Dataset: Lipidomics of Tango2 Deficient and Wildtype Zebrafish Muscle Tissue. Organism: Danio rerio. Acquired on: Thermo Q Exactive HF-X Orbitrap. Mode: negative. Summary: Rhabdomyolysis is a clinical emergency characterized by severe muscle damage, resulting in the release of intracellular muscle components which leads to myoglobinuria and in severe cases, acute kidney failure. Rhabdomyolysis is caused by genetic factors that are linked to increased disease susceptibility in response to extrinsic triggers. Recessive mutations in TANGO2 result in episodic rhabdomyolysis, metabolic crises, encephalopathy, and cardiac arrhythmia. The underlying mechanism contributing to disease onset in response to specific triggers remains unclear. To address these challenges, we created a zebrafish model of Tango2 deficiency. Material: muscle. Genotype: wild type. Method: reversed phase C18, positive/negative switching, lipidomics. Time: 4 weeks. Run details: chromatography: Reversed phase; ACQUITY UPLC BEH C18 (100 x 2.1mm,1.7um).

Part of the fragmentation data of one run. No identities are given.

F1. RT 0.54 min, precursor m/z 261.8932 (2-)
peak_mz	I(rel)
279.8574	0.13
261.8928	0.56
246.8965	0.04
246.8692	0.47
242.9182	0.20
228.9030	0.20
228.6257	0.03
225.8375	0.06
224.9081	0.10
223.8391	0.46
220.8537	0.07
219.8455	1.00
219.0777	0.11
210.8920	0.08
202.8875	0.07
184.8753	0.05
160.8421	0.12
88.9365	0.03
65.5365	0.03
65.2971	0.04
60.5682	0.06
58.0531	0.03

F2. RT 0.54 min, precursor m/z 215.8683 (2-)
peak_mz	I(rel)
170.8708	0.04
157.8625	0.30
126.8804	0.08
125.8724	1.00
122.8934	0.02

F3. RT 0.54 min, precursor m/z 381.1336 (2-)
peak_mz	I(rel)
381.1344	1.00
360.9895	0.05
340.9853	0.09
331.8205	0.04
316.4180	0.04
301.6999	0.07
240.0645	0.07
216.4171	0.22
216.3904	0.16
208.0752	0.11
154.0526	0.10
130.4411	0.04
106.4584	0.04
96.9588	0.10
94.4565	0.04
78.9468	0.04
62.4180	0.04
60.6951	0.07

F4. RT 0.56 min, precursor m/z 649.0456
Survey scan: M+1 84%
peak_mz	I(rel)
649.0461	1.00
629.0328	0.03
580.0502	0.02
435.0239	0.22
434.0204	0.02
367.0190	0.03
347.0120	0.02
213.0138	0.04
140.1282	0.01
60.9228	0.04

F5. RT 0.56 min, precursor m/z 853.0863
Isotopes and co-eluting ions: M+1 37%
peak_mz	I(rel)
853.0930	0.58
836.8365	0.08
215.1826	1.00
213.0143	0.15
99.9661	0.06
70.0965	0.07
68.8907	0.07

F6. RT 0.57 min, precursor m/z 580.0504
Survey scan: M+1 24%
peak_mz	I(rel)
580.0499	1.00
560.0430	0.02
559.0364	0.01
491.0491	0.02
471.0235	0.01
382.7209	0.01
367.0359	0.09
347.0305	0.01
301.7050	0.01
169.7973	0.01
60.9231	0.02

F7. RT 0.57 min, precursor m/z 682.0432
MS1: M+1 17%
peak_mz	I(rel)
682.0438	0.49
650.0527	0.10
558.0315	0.05
453.0339	1.00
322.8307	0.04
257.0247	0.05
229.0080	0.07
213.0143	0.44
143.0107	0.27
92.9952	0.06

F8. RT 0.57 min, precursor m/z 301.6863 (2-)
peak_mz	I(rel)
265.8888	0.52
263.8899	1.00
262.8831	0.26
250.8632	0.21
248.8678	0.19
223.8403	0.27
221.8428	0.48
220.1870	0.14
217.3748	0.72
141.6563	0.14
114.0147	0.13
94.9168	0.14
91.8983	0.12
74.3058	0.13
63.6125	0.13
60.6319	0.26
50.1057	0.13

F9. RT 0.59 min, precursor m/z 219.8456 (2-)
peak_mz	I(rel)
219.8455	1.00
202.8871	0.02
201.8802	0.01
201.8346	0.01
184.8762	0.01
161.8564	0.01
160.8416	0.03
129.8666	0.03

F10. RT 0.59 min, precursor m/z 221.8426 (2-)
peak_mz	I(rel)
221.8425	1.00
219.8457	0.01
204.8836	0.01
203.8758	0.01
203.8317	0.02
202.8867	0.01
201.8790	0.01
186.8730	0.01
184.8760	0.01
177.0337	0.01
176.8364	0.02
162.8386	0.04
60.9217	0.01

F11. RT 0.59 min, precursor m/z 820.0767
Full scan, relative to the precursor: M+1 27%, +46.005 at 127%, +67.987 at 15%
peak_mz	I(rel)
820.0792	1.00
652.7847	0.13
617.0746	0.14
301.7039	0.15
218.1741	0.21
218.1491	0.47
103.9971	0.12
74.9204	0.11

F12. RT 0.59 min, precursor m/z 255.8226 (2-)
peak_mz	I(rel)
255.8226	0.02
219.8454	1.00
217.8505	0.02
215.0502	0.05
201.8342	0.02

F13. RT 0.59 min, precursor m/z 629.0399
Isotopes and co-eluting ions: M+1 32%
peak_mz	I(rel)
629.0391	1.00
609.0344	0.03
532.9916	0.02
521.0147	0.01
481.0058	0.02
421.4875	0.01
242.2680	0.01
215.0509	0.16
215.0247	0.08
214.0616	0.02
60.9233	0.03

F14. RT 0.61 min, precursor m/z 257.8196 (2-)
peak_mz	I(rel)
257.8184	0.02
221.8424	1.00
219.8455	0.49
60.9221	0.01

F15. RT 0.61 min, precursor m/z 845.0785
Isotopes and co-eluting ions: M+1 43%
peak_mz	I(rel)
845.0732	1.00
631.5776	0.39
527.3539	0.37
437.3048	0.46
355.4144	0.36
272.3156	0.35
255.1114	0.35
59.9220	0.31

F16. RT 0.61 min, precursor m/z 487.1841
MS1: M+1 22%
peak_mz	I(rel)
487.1842	0.67
476.7159	0.06
309.2946	0.06
259.1069	1.00
219.0406	0.13
219.0160	0.13
216.0772	0.06
213.0668	0.06
173.0578	0.09
152.1401	0.07
73.0398	0.75

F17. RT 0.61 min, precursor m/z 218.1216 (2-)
peak_mz	I(rel)
198.9809	0.01
181.8972	0.05
174.9895	0.02
173.9963	0.01
172.8677	0.04
159.8596	0.29
128.8777	0.08
127.8695	1.00
125.8730	0.02
124.8904	0.01
61.9873	0.01

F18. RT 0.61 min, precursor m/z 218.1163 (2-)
peak_mz	I(rel)
181.8976	0.04
174.9890	0.01
172.8675	0.04
159.8596	0.29
128.8775	0.07
127.8695	1.00
125.8723	0.02

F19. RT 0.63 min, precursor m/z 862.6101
peak_mz	I(rel)
717.1085	0.18
230.1652	0.16
215.9574	0.89
215.9304	1.00
213.0152	0.35
142.9774	0.21
62.9085	0.19

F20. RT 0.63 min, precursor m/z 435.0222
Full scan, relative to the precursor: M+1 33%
peak_mz	I(rel)
435.0231	1.00
415.0151	0.02
395.0096	0.01
367.0207	0.01
347.0119	0.02
327.0052	0.02
116.1093	0.01
100.0350	0.01
60.9235	0.01
60.9204	0.01

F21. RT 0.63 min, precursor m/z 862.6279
peak_mz	I(rel)
682.0444	0.05
650.0520	0.04
649.0520	0.04
629.0392	0.04
580.0490	0.08
579.0502	0.05
475.0317	0.03
435.0238	0.31
434.0258	0.09
407.0294	0.04
405.0163	0.05
387.0248	0.09
385.0115	0.03
367.0178	0.19
347.0114	0.14
327.0060	0.03
257.0065	0.03
213.0144	1.00
193.0085	0.09

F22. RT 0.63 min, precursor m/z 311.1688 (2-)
peak_mz	I(rel)
311.1693	1.00
301.6640	0.05
290.9878	0.08
271.0010	0.03
219.2360	0.02
217.2379	0.14
217.2119	0.06
183.0116	0.10
130.2169	0.03
125.8729	0.03
112.2151	0.02
75.1075	0.03
64.1067	0.03
60.6406	0.04
60.6376	0.02
56.5530	0.02
50.5975	0.02

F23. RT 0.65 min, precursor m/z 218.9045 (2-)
peak_mz	I(rel)
202.8872	0.37
201.8792	0.32
201.8347	0.38
198.9998	0.32
198.9820	0.36
190.9921	0.22
184.8761	0.30
178.9925	0.24
175.0366	0.32
174.9897	0.98
170.9868	0.25
161.8565	0.21
160.8418	0.90
159.8594	0.22
132.9900	0.28
129.8666	1.00
128.8695	0.48
127.8692	0.51
61.9873	0.21
60.6300	0.29

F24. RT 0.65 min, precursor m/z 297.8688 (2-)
peak_mz	I(rel)
302.5696	0.03
297.8712	0.05
293.7453	0.03
261.8929	1.00
260.8856	0.23
259.8953	0.03
246.8696	0.23
242.9203	0.04
228.9045	0.06
219.8452	0.42
216.7943	0.09
216.7675	0.17
203.8763	0.06
125.8725	0.08
112.9847	0.07
108.3654	0.03
82.4570	0.03
77.6537	0.02
68.9951	0.03
62.6234	0.03
60.6679	0.05

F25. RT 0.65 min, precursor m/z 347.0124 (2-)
peak_mz	I(rel)
347.0121	1.00
327.0064	0.28
306.9968	0.08
219.3490	0.04
219.3238	0.08
189.1025	0.03
166.7266	0.02
162.8375	0.04
119.1254	0.03
103.7311	0.03
89.7417	0.03
80.7918	0.03
76.8644	0.03
60.5617	0.04
55.5607	0.03
53.0213	0.03

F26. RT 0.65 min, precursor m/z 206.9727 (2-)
peak_mz	I(rel)
218.6894	0.02
218.6628	0.02
206.9718	0.26
178.9926	0.02
166.9936	0.01
163.9859	0.01
163.8465	0.26
162.9824	1.00
162.8386	0.24
160.8662	0.02
160.8411	0.01
159.8596	0.15
158.8633	0.01
157.8625	0.08
140.9953	0.01
127.8695	0.59
126.8725	0.04
125.8724	0.32
118.9922	0.53
75.0022	0.07
61.9872	0.01

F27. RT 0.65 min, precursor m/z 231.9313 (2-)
peak_mz	I(rel)
218.6597	0.19
204.8839	0.19
187.9414	0.21
186.9341	0.16
186.9183	0.09
186.8737	0.08
181.8971	0.41
175.9415	0.35
159.8595	0.33
143.9514	0.15
142.9434	0.12
134.8648	0.25
134.0461	0.26
132.8668	0.18
129.9353	0.10
128.8774	0.10
127.8694	1.00
116.9277	0.16
115.9197	0.28
100.9327	0.14
99.9249	0.35
84.9377	0.10

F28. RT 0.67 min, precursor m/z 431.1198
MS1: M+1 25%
peak_mz	I(rel)
431.1218	0.13
411.0045	0.22
390.9960	0.08
371.9965	0.06
231.0751	1.00
217.0768	0.05
217.0500	0.05
199.0375	0.62
173.0582	0.44
171.0558	0.06
162.8398	0.07
160.8417	0.06
60.9210	0.13

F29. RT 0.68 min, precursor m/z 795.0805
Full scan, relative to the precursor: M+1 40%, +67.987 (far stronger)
peak_mz	I(rel)
795.0747	1.00
303.0653	0.24
219.0736	0.79
210.2466	0.25
169.2208	0.25

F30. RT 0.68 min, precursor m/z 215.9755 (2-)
peak_mz	I(rel)
172.9919	0.01
170.8713	0.04
157.8626	0.30
126.8806	0.08
125.8725	1.00
122.8933	0.02
61.9872	0.01
